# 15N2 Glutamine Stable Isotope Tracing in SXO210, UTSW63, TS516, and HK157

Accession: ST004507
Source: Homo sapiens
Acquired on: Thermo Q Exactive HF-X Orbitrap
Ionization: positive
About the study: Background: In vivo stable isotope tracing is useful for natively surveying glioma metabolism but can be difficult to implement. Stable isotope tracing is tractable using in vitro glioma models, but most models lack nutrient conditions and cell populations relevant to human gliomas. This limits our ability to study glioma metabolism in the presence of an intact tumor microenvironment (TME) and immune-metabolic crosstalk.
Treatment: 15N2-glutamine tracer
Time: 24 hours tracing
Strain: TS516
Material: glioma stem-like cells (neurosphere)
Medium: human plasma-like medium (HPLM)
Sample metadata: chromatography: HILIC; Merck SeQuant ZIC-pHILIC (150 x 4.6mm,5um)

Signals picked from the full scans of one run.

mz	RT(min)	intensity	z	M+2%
224.852	1.08	5.9e5	-	-
590.424	1.10	5.9e5	-	-
458.321	1.10	4.0e5	-	-
729.560	1.10	3.9e5	-	-
393.284	1.10	3.2e5	-	-
158.153	1.12	2.1e6	-	-
839.535	1.12	5.0e5	-	-
680.439	1.12	5.0e5	-	-
676.544	1.15	3.2e5	-	-
426.357	1.17	2.0e7	1	-
703.573	1.17	1.9e7	-	-
837.529	1.17	3.7e6	1	-
428.372	1.17	3.6e6	1	5
679.435	1.17	1.4e6	-	-
86.096	1.17	1.1e6	-	-
454.387	1.17	9.8e5	1	-
330.335	1.17	6.0e5	-	-
452.372	1.17	4.4e5	1	-
114.066	1.17	4.1e5	-	-
356.351	1.17	3.9e5	-	-
272.257	1.25	4.3e5	-	-
130.159	1.27	1.7e6	-	-
109.101	1.29	7.4e5	-	-
122.096	1.29	7.1e5	-	-
400.341	1.31	8.9e6	1	-
172.133	1.31	1.5e6	1	-
399.328	1.31	8.7e5	-	-
520.330	1.31	3.2e5	-	-
88.075	1.32	1.4e6	-	-
424.340	1.32	1.1e6	-	-
522.354	1.32	4.6e5	-	-
428.363	1.32	3.6e5	-	-
290.268	1.34	1.3e7	1	1
75.055	1.34	1.8e6	-	-
388.253	1.34	6.7e5	1	-
476.305	1.34	3.7e5	-	-
95.085	1.34	3.4e5	-	-
326.377	1.36	4.0e6	1	-
432.278	1.36	4.6e5	1	-
298.346	1.38	6.9e6	1	-
398.325	1.38	4.7e6	-	-
360.361	1.38	2.7e6	1	3
344.227	1.38	8.2e5	1	-
368.424	1.38	5.4e5	1	-
705.585	1.38	4.8e5	-	-
84.081	1.42	5.0e5	-	-
327.200	1.42	3.2e5	-	-
83.060	1.46	1.6e6	-	-
300.200	1.48	7.2e5	1	-
283.174	1.48	7.2e5	1	-
333.333	1.50	2.3e6	1	-
230.247	1.50	5.7e5	1	-
331.258	1.50	3.9e5	-	-
239.148	1.54	1.5e6	1	-
256.174	1.54	4.8e5	-	-
332.330	1.55	1.3e7	-	-
496.338	1.55	9.0e5	-	-
114.091	1.57	1.6e7	1	-
112.112	1.59	7.4e5	1	19
75.055	1.61	3.0e6	-	-
274.273	1.61	1.5e6	-	-
195.122	1.63	3.3e6	1	-
217.104	1.63	4.0e5	-	-
705.586	1.63	3.2e5	-	-
372.310	1.65	3.0e6	1	-
83.060	1.65	1.8e6	1	-
83.060	1.69	1.3e6	1	-
373.061	1.69	6.2e5	1	-
306.305	1.69	4.0e5	-	-
270.315	1.71	2.2e6	-	-
370.294	1.71	1.2e6	1	-
357.087	1.71	4.2e5	1	-
114.037	1.71	3.6e5	-	-
160.042	1.73	3.9e6	1	3
176.070	1.73	1.9e6	1	-
335.105	1.73	1.9e6	1	4
331.204	1.73	3.5e5	-	-
141.113	1.75	1.5e6	-	-
304.299	1.78	2.9e7	1	-
75.055	1.80	3.3e6	-	-
271.318	1.80	3.7e5	-	-
300.289	1.82	3.7e5	-	-
83.060	1.84	1.9e6	-	-
343.294	1.86	5.0e5	-	-
151.096	1.88	1.3e6	1	-
282.278	1.88	6.2e5	-	-
132.101	1.88	5.9e5	-	-
173.078	1.88	5.2e5	-	-
168.122	1.88	4.5e5	-	-
212.094	1.90	3.5e6	-	-
226.179	1.90	2.1e6	1	-
88.075	1.90	1.5e6	-	-
284.330	1.90	9.9e5	-	-
240.231	1.90	4.0e5	-	-
244.190	1.92	1.1e6	1	-
266.172	1.92	4.2e5	-	-
83.060	1.98	1.9e6	-	-
75.055	2.00	3.6e6	-	-
89.071	2.01	3.1e6	1	-
123.055	2.03	4.2e6	-	-
